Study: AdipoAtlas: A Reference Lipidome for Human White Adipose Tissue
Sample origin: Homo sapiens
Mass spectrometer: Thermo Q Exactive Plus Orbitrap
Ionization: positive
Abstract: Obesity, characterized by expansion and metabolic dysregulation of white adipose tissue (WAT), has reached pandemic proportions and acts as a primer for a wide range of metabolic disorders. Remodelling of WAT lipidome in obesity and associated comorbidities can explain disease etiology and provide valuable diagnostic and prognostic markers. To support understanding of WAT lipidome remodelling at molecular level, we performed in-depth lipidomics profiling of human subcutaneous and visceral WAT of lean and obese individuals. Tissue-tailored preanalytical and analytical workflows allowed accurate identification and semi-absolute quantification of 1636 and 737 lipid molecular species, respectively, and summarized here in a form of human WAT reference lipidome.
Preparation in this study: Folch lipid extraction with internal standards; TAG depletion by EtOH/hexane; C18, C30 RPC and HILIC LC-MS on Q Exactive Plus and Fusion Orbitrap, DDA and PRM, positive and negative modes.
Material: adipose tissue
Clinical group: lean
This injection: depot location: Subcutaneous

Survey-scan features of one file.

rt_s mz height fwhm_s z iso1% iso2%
1067 158.027 1.4e7 7 - - -
1068 735.572 7.8e7 15 1 24 -
1069 734.569 1.7e8 15 - - -
1069 184.073 1.0e7 4 1 5 -
1072 760.584 7.0e8 16 1 47 12
1073 184.073 9.5e6 8 - - -
1073 100.076 6.5e6 5 - - -
1074 158.027 1.4e7 3 - - -
1076 216.085 9.2e6 5 - - -
1077 810.600 1.6e8 13 1 50 13
1077 757.621 8.9e6 15 1 44 12
1082 836.615 8.7e6 25 - - -
1083 832.582 6.6e6 12 1 49 11
1084 812.614 1.1e7 9 1 55 15
1085 158.027 1.4e7 11 - - -
1085 216.085 9.6e6 10 - - -
1086 100.076 7.2e6 25 - - -
1088 768.553 8.1e6 9 1 43 13
1091 786.600 3.1e8 15 1 49 13
1092 158.027 1.5e7 10 - - -
1092 216.085 9.9e6 6 - - -
1096 216.085 9.1e6 4 - - -
1099 808.582 2.9e7 16 1 47 4
1101 158.027 1.4e7 4 - - -
1104 523.472 1.0e7 10 1 34 -
1104 563.464 6.2e6 11 - - -
1105 558.509 9.0e6 10 1 38 7
1105 584.525 4.0e7 11 1 40 8
1105 549.488 2.3e7 10 1 39 8
1105 589.480 2.2e7 11 1 37 8
1106 100.076 6.5e6 6 - - -
1107 214.090 2.3e8 147 1 0 -
1107 158.027 1.6e7 16 1 7 -
1112 744.590 8.4e7 16 1 47 10
1112 812.616 4.2e7 16 1 51 14
1112 766.572 9.8e6 14 1 49 9
1114 719.577 1.3e7 17 1 25 4
1119 718.574 2.9e7 17 - - -
1119 794.605 2.1e7 13 1 49 -
1119 702.543 8.7e6 10 1 42 9
1119 774.600 8.6e6 17 1 49 13
1119 100.076 7.6e6 13 - - -
1119 616.499 1.4e7 12 - - -
1121 610.540 6.7e7 10 1 42 9
1121 636.556 4.7e7 9 1 43 8
1121 641.511 2.4e7 11 1 42 -
1121 575.503 2.2e7 8 1 42 -
1121 601.519 1.1e7 8 1 41 9
1121 615.496 3.4e7 12 - - -
1121 753.562 8.7e6 10 - - -
1123 752.558 1.9e7 10 - - -
1123 772.622 1.0e7 13 1 48 13
1123 100.076 6.5e6 6 - - -
1125 158.027 1.6e7 5 - - -
1125 216.085 1.1e7 31 - - -
1127 746.606 2.8e7 20 1 49 -
1127 720.590 8.8e6 19 1 48 11
1132 158.027 1.5e7 11 - - -
1134 770.605 2.7e7 19 1 47 -
1134 796.621 9.8e6 20 1 52 11
1136 728.558 6.4e6 10 1 39 10
1137 100.076 6.9e6 39 - - -
1140 158.027 1.6e7 7 1 7 -
1143 833.650 7.1e6 11 1 50 12
1143 811.668 2.4e7 15 1 51 13
1146 216.085 1.1e7 8 - - -
1147 814.631 9.6e6 17 1 50 14
1148 781.619 8.8e6 15 1 49 -
1149 216.085 1.0e7 4 - - -
1150 788.616 1.4e8 15 1 48 -
1150 759.637 5.7e7 11 1 48 12
1150 762.600 2.1e7 17 - - -
1153 790.622 1.7e7 15 - - -
1153 763.604 1.0e7 16 1 24 5
1154 216.085 1.1e7 6 - - -
1157 785.653 1.6e7 16 1 48 -
1157 810.598 1.4e7 21 - - -
1159 811.601 6.9e6 21 1 23 -
1161 158.027 1.6e7 19 - - -
1166 100.076 6.6e6 6 - - -
1173 158.027 1.6e7 15 - - -
1177 577.519 8.5e7 10 1 41 8
1177 643.527 2.8e7 13 1 43 12
1177 606.544 2.0e7 9 1 36 7
1177 638.571 9.4e7 10 1 41 10
1177 613.559 5.9e7 10 1 22 3
1177 641.581 5.9e7 10 1 39 8
1177 603.534 3.2e7 9 1 43 11
1177 339.289 2.0e7 10 1 25 3
1177 646.537 1.8e7 12 1 37 9
1177 551.503 1.6e7 10 1 38 9
1179 612.556 1.5e8 10 - - -
1179 586.540 1.4e7 11 1 38 8
1180 158.027 1.6e7 3 - - -
1181 617.511 5.0e7 13 1 42 -
1181 313.273 1.7e7 10 1 19 2
1182 158.027 1.6e7 3 - - -
1183 578.587 2.4e7 10 1 40 9
1188 158.027 1.6e7 6 - - -
1192 216.085 1.1e7 49 - - -
1193 772.621 1.3e7 19 1 48 11
1194 144.982 7.8e6 164 - - -
1197 158.027 1.7e7 13 1 7 1
1204 813.684 1.3e8 15 1 51 14
1204 835.665 2.8e7 16 - - -
1209 836.669 1.5e7 15 - - -
1210 100.076 8.3e6 47 - - -
1212 216.085 1.0e7 7 - - -
1213 158.027 1.7e7 9 - - -
1218 158.027 1.6e7 3 - - -
1220 158.027 1.7e7 3 - - -
1222 787.668 1.0e8 13 1 49 13
1222 809.650 2.1e7 18 1 48 12
1224 158.027 1.5e7 3 - - -
1226 158.027 1.6e7 3 - - -
1226 216.085 1.1e7 14 - - -
1233 216.085 1.1e7 8 - - -
1235 216.085 9.8e6 3 - - -
1236 100.076 6.8e6 11 - - -
1239 632.634 2.3e7 9 1 46 11
1239 654.616 9.0e6 9 1 45 10
1242 158.027 1.7e7 15 1 7 5
1243 214.090 2.6e8 134 - - -
1245 645.542 1.3e7 11 1 45 10
1245 640.587 9.4e6 11 1 45 10
1248 606.618 2.0e7 10 1 42 10
1248 628.600 6.7e6 10 1 43 8
1249 216.085 1.0e7 5 - - -
1251 158.027 1.7e7 3 - - -
1252 216.085 1.1e7 19 - - -
1253 158.027 1.8e7 3 - - -
1254 801.684 2.1e7 18 1 51 14
1256 158.027 1.6e7 4 - - -
1256 100.076 7.0e6 31 - - -
1262 158.027 1.7e7 5 - - -
1263 158.027 1.7e7 6 - - -
1269 100.076 6.9e6 5 - - -
1270 214.090 2.4e8 21 - - -
1270 158.027 1.7e7 5 - - -
1282 100.076 7.1e6 22 - - -
1284 815.700 4.8e7 15 1 52 13
1284 837.681 1.5e7 15 1 50 13
1289 158.027 1.8e7 4 - - -
1292 216.085 1.1e7 24 - - -
1293 158.027 1.8e7 2 1 7 -
1298 158.027 1.8e7 6 - - -
1302 100.076 7.1e6 17 - - -
1305 634.649 8.2e6 10 1 49 -
1307 214.090 2.7e8 31 1 0 -
1309 158.027 1.8e7 6 - - -
1311 158.027 1.8e7 6 - - -
1321 805.706 7.1e6 10 1 61 17
1324 214.090 2.6e8 13 - - -
1324 158.027 1.8e7 6 - - -
1324 216.085 1.2e7 42 - - -
1326 100.076 6.7e6 49 - - -
1329 158.027 1.8e7 4 1 7 -
1332 158.027 1.8e7 5 - - -
1343 158.027 1.9e7 5 - - -
1345 686.642 7.1e6 10 1 51 12
1347 158.027 1.8e7 4 - - -
1349 214.090 2.8e8 19 - - -
1349 216.085 1.3e7 27 - - -
1362 214.090 2.7e8 18 - - -
1372 158.027 1.9e7 4 - - -
1378 214.090 2.7e8 11 - - -
1378 158.027 2.0e7 13 1 7 -
1379 216.085 1.3e7 29 - - -
1382 100.076 6.9e6 15 - - -
1388 818.723 1.0e7 10 1 60 16
1388 792.707 7.7e6 11 1 52 -
1389 823.678 6.7e6 11 1 55 16
1389 844.738 6.6e6 12 1 56 16
1391 158.027 2.1e7 3 - - -
1391 214.090 2.9e8 12 - - -
1391 141.000 6.3e6 7 - - -
1395 158.027 1.9e7 7 1 7 5
1402 158.027 1.9e7 7 - - -
1406 214.090 2.8e8 8 - - -
1406 141.000 6.5e6 4 - - -
1411 158.027 2.1e7 6 - - -
1412 141.000 6.2e6 3 - - -
1416 820.738 4.2e7 9 1 58 16
1416 794.723 2.1e7 8 1 53 15
1416 825.693 8.0e6 11 1 58 -
1416 100.076 7.6e6 30 - - -
1418 846.754 4.6e7 11 - - -
1420 847.757 2.7e7 11 1 30 -
1420 851.709 1.1e7 12 1 53 -
1421 158.027 1.8e7 2 1 8 -
1422 216.085 1.3e7 42 - - -
1424 872.770 3.4e7 13 1 58 17
1424 898.785 2.1e7 9 1 63 18
1424 877.725 8.7e6 15 1 59 -
1425 158.027 1.9e7 3 1 7 -
1427 141.000 6.2e6 3 - - -
1428 158.027 2.0e7 2 - - -
1429 214.090 2.9e8 29 - - -
1432 100.076 6.4e6 11 - - -
1434 100.076 7.2e6 15 - - -
